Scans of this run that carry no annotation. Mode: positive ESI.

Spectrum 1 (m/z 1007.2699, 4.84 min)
226.1184[100]
183.1497[60]
211.1459[53]
473.2357[49]
268.1657[43]
410.2412[39]
136.0761[35]
942.4985[32]
227.1230[31]
776.4767[31]
578.3028[30]
340.1599[27]
480.3164[25]
917.4503[25]
566.3339[25]
282.1810[25]
245.1276[24]
816.6430[24]

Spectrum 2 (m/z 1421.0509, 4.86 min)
239.1759[100]
211.1815[74]
336.2273[70]
449.3148[62]
183.1490[45]
112.1121[31]
240.1774[27]
552.3137[25]
211.1430[25]
354.1833[20]
1421.0681[16]
448.2314[16]
933.5282[14]
1143.6555[14]
862.4798[14]
421.3146[13]
453.2478[12]
1363.7484[12]

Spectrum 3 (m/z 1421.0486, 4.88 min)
239.1758[100]
211.1795[55]
336.2281[37]
453.2475[28]
449.3154[25]
354.1746[21]
552.3155[17]
183.1515[15]
211.1409[15]
337.2311[15]
1143.6599[12]
862.4902[10]
168.0890[10]
1362.0302[9]
421.3125[9]
1361.2800[9]
1421.0660[9]
226.1179[9]

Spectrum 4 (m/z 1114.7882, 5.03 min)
226.1200[100]
183.1488[52]
211.1455[45]
624.3651[31]
436.2556[28]
198.1253[27]
511.2841[25]
227.1176[24]
453.2414[21]
367.2377[20]
268.1708[19]
1059.6145[19]
233.1300[18]
339.2033[18]
410.2363[18]
197.1293[18]
282.1780[17]
323.1712[17]

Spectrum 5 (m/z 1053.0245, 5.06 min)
226.1188[100]
211.1438[62]
183.1493[49]
198.1245[28]
453.2455[21]
436.2534[20]
227.1189[20]
323.1720[20]
169.1319[20]
410.2409[17]
354.1758[17]
340.1632[16]
197.1294[16]
624.3737[15]
115.0857[15]
217.1347[15]
268.1660[15]
566.3263[13]

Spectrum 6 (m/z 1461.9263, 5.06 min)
226.1170[100]
436.2552[70]
183.1502[56]
323.1714[41]
511.2827[37]
624.3734[28]
437.2580[27]
211.1437[25]
1059.6283[23]
339.2047[21]
198.1234[20]
227.1182[19]
946.5383[19]
905.4980[18]
452.2883[17]
356.1957[17]
110.0718[17]
470.2442[16]

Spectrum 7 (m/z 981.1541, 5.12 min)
226.1180[100]
183.1483[58]
211.1439[40]
323.1740[36]
198.1237[26]
354.1755[24]
136.0744[23]
436.2555[21]
233.1310[20]
408.2604[19]
245.1280[18]
217.1321[17]
200.1392[17]
624.3635[16]
169.1316[16]
212.1406[16]
367.2304[16]
101.0701[15]

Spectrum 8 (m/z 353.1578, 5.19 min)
353.1581[100]
267.1155[13]
220.9581[12]
167.0231[7]
245.0625[7]
235.0266[7]
207.0192[6]
233.0830[6]
313.2366[6]
213.0416[5]
227.9908[5]
239.1333[5]
112.9891[5]

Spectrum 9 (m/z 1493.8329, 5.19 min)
226.1184[100]
436.2555[80]
381.2136[64]
268.1291[64]
286.1405[62]
399.2238[43]
183.1476[38]
624.3685[33]
511.2864[30]
440.2453[30]
507.2258[27]
327.1657[25]
408.2569[24]
598.2976[24]
1143.6481[23]
371.2321[23]
227.1213[23]
1144.6594[22]

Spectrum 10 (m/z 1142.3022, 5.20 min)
226.1177[100]
211.1432[24]
183.1519[24]
422.2451[23]
341.1815[22]
436.2605[22]
367.2353[20]
533.3184[20]
198.1211[19]
578.3018[18]
388.1671[18]
115.0853[17]
217.1316[16]
480.3111[16]
946.5345[15]
697.3743[14]
511.2779[14]
550.3358[14]

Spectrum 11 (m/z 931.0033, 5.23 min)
226.1191[100]
211.1438[41]
354.1753[33]
183.1466[32]
120.0799[27]
198.1221[25]
268.1577[23]
697.3665[23]
323.1698[23]
115.0885[22]
624.3732[20]
327.1731[18]
507.2221[17]
862.4689[17]
181.0990[15]
136.0733[15]
169.0958[14]
604.3474[14]

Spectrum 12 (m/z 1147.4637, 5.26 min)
226.1185[100]
211.1449[42]
436.2534[38]
183.1499[37]
511.2897[24]
198.1235[23]
217.1316[21]
598.2967[21]
323.1740[20]
227.1227[19]
309.1500[19]
697.3665[18]
268.1635[18]
624.3650[17]
862.4756[17]
1059.6289[17]
203.1252[16]
327.1729[16]

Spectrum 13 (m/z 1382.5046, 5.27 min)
226.1190[100]
410.2400[54]
1364.7280[52]
1363.7366[48]
1167.6082[48]
566.3226[34]
1365.7358[26]
367.2377[26]
465.2075[24]
1285.7120[23]
636.2928[23]
436.2503[22]
480.3195[22]
578.2983[21]
889.5470[21]
584.8095[21]
268.1704[20]
1284.6981[20]

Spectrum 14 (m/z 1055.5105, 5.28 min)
226.1179[100]
211.1450[75]
436.2508[59]
183.1478[33]
197.1294[32]
340.1622[29]
453.2488[28]
729.4083[26]
198.1222[24]
323.1694[23]
115.0890[22]
470.2474[22]
598.3051[22]
268.1689[20]
677.3996[20]
136.0751[20]
217.1326[20]
282.1848[20]

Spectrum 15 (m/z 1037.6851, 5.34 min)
226.1193[100]
183.1505[58]
211.1442[36]
339.2029[27]
354.1749[23]
309.1576[20]
436.2553[19]
169.1359[18]
323.1705[17]
198.1190[16]
624.3783[16]
268.1651[16]
115.0878[15]
659.3730[14]
84.0449[14]
408.2676[13]
776.4626[13]
423.2328[13]

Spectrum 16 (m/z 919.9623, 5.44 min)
226.1189[100]
211.1436[39]
624.3715[35]
183.1464[25]
245.1283[22]
511.2902[21]
640.3793[20]
101.0721[18]
120.0808[17]
169.1288[16]
115.0850[15]
212.1456[15]
226.1566[15]
367.2354[14]
640.8772[14]
197.1264[14]
129.1040[13]
548.3456[13]

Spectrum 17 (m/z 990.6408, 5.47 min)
226.1170[100]
183.1492[41]
211.1439[21]
323.1686[14]
511.2870[14]
436.2555[14]
233.1271[13]
640.3719[13]
198.1245[13]
169.1367[13]
129.1033[13]
354.1795[12]
507.2243[12]
641.3803[12]
624.3802[11]
625.3787[11]
245.1283[11]
566.3279[11]

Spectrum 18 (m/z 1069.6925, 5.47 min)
226.1195[100]
436.2568[50]
183.1491[41]
354.1781[38]
257.1253[32]
323.1740[28]
211.1424[22]
453.2476[22]
226.1491[21]
511.2923[21]
426.2368[21]
697.3633[20]
566.3336[20]
624.3672[20]
729.4074[19]
946.5450[19]
717.4280[18]
470.2402[18]

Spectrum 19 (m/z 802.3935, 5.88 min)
337.2772[100]
220.0412[36]
354.1753[14]
557.3009[10]
338.2768[10]
152.0727[10]
169.0489[9]
586.3043[9]
741.0491[9]
343.4249[8]
184.0729[7]
306.1761[7]
488.2255[7]
308.9642[7]
371.1275[7]
537.3938[7]
240.1382[7]
216.1183[7]

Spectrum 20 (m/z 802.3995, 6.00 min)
337.2772[100]
556.3022[83]
338.2764[30]
557.3192[22]
586.3071[20]
152.0692[19]
558.3174[15]
538.2939[13]
604.3252[11]
188.0926[11]
140.0739[10]
106.0641[10]
183.1509[8]
569.3010[8]
314.0068[8]
122.0571[7]
413.0845[7]
460.2803[7]

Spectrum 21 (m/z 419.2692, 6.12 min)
265.1333[100]
247.1213[45]
229.1131[25]
283.1375[13]
266.1320[12]
248.1283[8]
247.1974[7]
401.2547[7]
211.1026[6]
360.0605[5]
293.1847[4]
236.0679[4]
351.0440[4]
221.9888[4]
292.7945[3]
117.9919[3]
337.0656[3]
321.0838[3]

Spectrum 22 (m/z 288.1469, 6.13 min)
265.1331[100]
247.1217[47]
229.1160[25]
211.0982[22]
283.1443[18]
266.1376[7]
174.1348[6]
176.0269[6]
214.9904[6]
263.0923[6]
131.0037[6]
237.0727[5]
193.0116[5]
176.9441[5]
113.0602[5]
250.1490[5]
146.0963[5]
149.0119[5]

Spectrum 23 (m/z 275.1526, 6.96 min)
275.1532[100]
239.1302[26]
257.1424[24]
258.1451[5]
165.0051[3]
219.0899[2]
259.1630[2]
149.0241[2]
255.1743[2]
189.0407[2]
216.0774[2]
151.0634[2]
96.9944[2]
219.1751[2]
237.0440[2]
100.9916[1]
173.0067[1]
233.0271[1]

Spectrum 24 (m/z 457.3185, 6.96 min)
275.1529[100]
293.1635[45]
257.1422[23]
276.1563[13]
239.1308[10]
277.1843[8]
294.1666[4]
311.1729[4]
240.1344[2]
295.1717[2]
275.2199[2]
205.0252[1]
126.0003[1]

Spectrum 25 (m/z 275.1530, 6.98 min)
275.1532[100]
257.1420[39]
239.1336[18]
258.1437[9]
273.1764[4]
240.1369[4]
84.9611[4]
171.1184[4]
237.1023[3]
176.0849[3]
223.1678[3]
187.0621[3]
207.0725[3]
261.1294[3]
197.0636[3]
97.9878[3]
134.0564[3]
187.1541[3]

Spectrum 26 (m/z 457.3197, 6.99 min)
275.1532[100]
293.1629[22]
257.1403[14]
276.1573[12]
294.1671[6]
277.1854[6]
239.1259[4]
277.1501[3]
289.9731[3]
248.1788[3]
311.1757[2]
267.0190[2]
162.0291[2]
165.0086[2]
221.0264[2]
249.1029[2]
295.1219[2]
182.9710[2]

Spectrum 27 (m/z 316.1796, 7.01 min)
275.1517[100]
293.1649[35]
105.0332[16]
239.1312[15]
257.1417[15]
149.0587[14]
294.1618[10]
276.1491[9]
116.9705[7]
271.1096[7]
239.1614[7]
231.1373[7]
106.9821[6]
247.1682[6]
316.1796[5]
199.0748[5]
239.0591[5]
110.9961[5]

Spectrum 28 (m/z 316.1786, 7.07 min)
275.1529[100]
293.1615[28]
105.0325[25]
239.1334[23]
149.0598[19]
257.1424[15]
276.1566[10]
205.0641[8]
106.0401[8]
273.1299[7]
111.0461[6]
134.9953[6]
192.1245[6]
301.1661[6]
126.9805[6]
133.9751[6]
151.0767[5]
119.0875[5]

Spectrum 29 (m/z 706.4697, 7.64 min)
184.0725[100]
377.2663[12]
337.2057[11]
291.2219[9]
177.1158[9]
205.1060[8]
186.0740[8]
264.2352[7]
657.3560[7]
558.1929[7]
155.0141[6]
589.0324[6]
670.9714[6]
483.1911[6]
169.0232[6]
396.1094[6]
335.2615[6]
367.1896[5]

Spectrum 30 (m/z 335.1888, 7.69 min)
335.1918[100]
317.1756[63]
318.1859[25]
189.0061[23]
140.9854[17]
185.0123[16]
155.0033[11]
203.0177[11]
174.9893[11]
245.1039[10]
176.9974[9]
200.9780[9]
146.9956[9]
269.1643[9]
333.1502[8]
279.1251[8]
142.9999[8]
215.0189[8]

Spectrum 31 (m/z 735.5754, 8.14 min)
379.2843[100]
184.0744[81]
380.2866[27]
185.0766[11]
381.2921[4]
337.2094[3]
378.3113[3]
377.1595[3]
265.2650[2]
184.1346[2]
125.0019[2]
376.2358[2]
417.7996[2]
494.2270[2]
294.0372[2]
326.9439[2]
171.0145[2]
357.2293[2]

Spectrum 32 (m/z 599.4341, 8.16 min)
337.2054[100]
355.2179[24]
319.1956[19]
338.2079[13]
184.0728[3]
356.2247[2]
194.9826[2]
299.0997[2]
320.1960[2]
140.9863[2]
321.2461[2]
167.9804[2]
472.1894[2]
165.0294[2]
523.0356[2]
580.7460[2]
102.1233[2]
319.3235[2]

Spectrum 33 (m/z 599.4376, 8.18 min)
337.2057[100]
319.1962[26]
355.2169[25]
338.2108[19]
356.2245[5]
320.1964[4]
339.2209[3]
207.1316[2]
321.2253[2]
360.2299[2]
179.9801[2]
305.2190[2]
348.9707[2]
453.1014[2]
433.4362[2]
172.9908[2]
184.8904[2]
289.8704[2]

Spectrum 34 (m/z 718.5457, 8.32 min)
577.5203[100]
184.0734[55]
578.5220[30]
109.1009[17]
579.5287[10]
282.2760[9]
153.0204[9]
338.2750[7]
265.2609[7]
184.1306[5]
237.0177[5]
167.0403[5]
239.2395[5]
86.0943[5]
321.9948[5]
355.1848[5]
121.1014[5]
656.8536[5]

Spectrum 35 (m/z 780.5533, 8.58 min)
146.9815[100]
184.0746[63]
597.4866[60]
721.4761[55]
780.5474[54]
598.4932[27]
575.5092[20]
722.4875[17]
576.5081[16]
723.4894[8]
441.2515[7]
164.9929[6]
598.5572[6]
148.9884[5]
599.5010[5]
86.0985[5]
264.2665[4]
778.5236[4]

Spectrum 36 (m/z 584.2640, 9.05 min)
299.1391[100]
300.1422[29]
286.1336[13]
584.2578[10]
227.1209[9]
287.1398[5]
211.0864[5]
253.1354[4]
266.1065[4]
224.1053[4]
225.1059[4]
200.0628[4]
271.1096[4]
184.0762[3]
241.1311[3]
508.2382[3]
197.1404[3]
290.9961[3]

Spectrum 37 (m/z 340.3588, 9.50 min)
340.3569[100]
88.0770[12]
338.3403[11]
156.1485[9]
89.0726[8]
113.0580[7]
139.1160[6]
193.0064[6]
326.1572[6]
128.1024[6]
184.0732[6]
157.1415[5]
133.0863[5]
280.3073[5]
163.0800[5]
109.0995[5]

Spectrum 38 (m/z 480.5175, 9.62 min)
480.5151[100]
256.2611[11]
86.1080[5]
214.9831[4]
122.0722[4]
191.0238[4]
88.0728[4]
340.2928[3]
225.0552[3]
339.9238[3]
445.3687[3]
360.1013[3]

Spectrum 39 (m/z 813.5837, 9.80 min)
184.0743[100]
563.3776[48]
505.3381[27]
389.2536[27]
331.2052[21]
737.5074[21]
175.1320[20]
447.2991[19]
795.5602[18]
621.4226[16]
679.4622[16]
117.0894[15]
371.2480[14]
448.2975[13]
561.3612[13]
291.2161[12]
157.1216[12]
681.4846[12]

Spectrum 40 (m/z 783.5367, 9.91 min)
184.0736[100]
475.2915[10]
591.3780[9]
185.0763[8]
87.0424[8]
649.4134[6]
203.1285[6]
233.1797[6]
765.4914[6]
592.3771[5]
359.2018[5]
533.3351[5]
766.5021[5]
418.2538[4]
175.1317[3]
476.2844[3]
707.4579[3]
592.5419[3]

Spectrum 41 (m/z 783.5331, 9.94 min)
184.0727[100]
233.1760[7]
175.1324[6]
475.2907[6]
533.3282[5]
261.1721[4]
591.3771[4]
417.2651[4]
287.0081[4]
176.1304[3]
592.3744[3]
647.4131[3]
707.4719[3]
395.2759[3]
783.5278[3]
644.4590[3]
355.0586[3]
534.3451[3]

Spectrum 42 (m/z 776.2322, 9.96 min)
355.0716[100]
359.0293[68]
299.0638[58]
223.0663[44]
356.0699[40]
429.0869[27]
285.0083[24]
357.0701[22]
371.1042[22]
167.0571[19]
281.0536[17]
297.0797[16]
303.0204[15]
360.0310[15]
300.0630[14]
373.0819[13]
361.0257[13]
341.0218[13]

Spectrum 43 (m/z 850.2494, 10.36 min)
355.0704[100]
299.0611[71]
356.0697[48]
359.0300[48]
371.1002[46]
429.0883[41]
223.0647[31]
285.0136[31]
373.0842[26]
360.0231[23]
281.0545[16]
361.0258[16]
357.0672[16]
300.0703[14]
445.1239[13]
577.5193[12]
303.0213[12]
226.0477[12]

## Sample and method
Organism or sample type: Homo sapiens
Instrument: maXis
Material: breast milk
Clinical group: healthy
Extract: methanol-water (4:1)
Method: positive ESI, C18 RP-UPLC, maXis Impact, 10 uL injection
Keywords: breast milk, GNPS, SEED CMI
Accession: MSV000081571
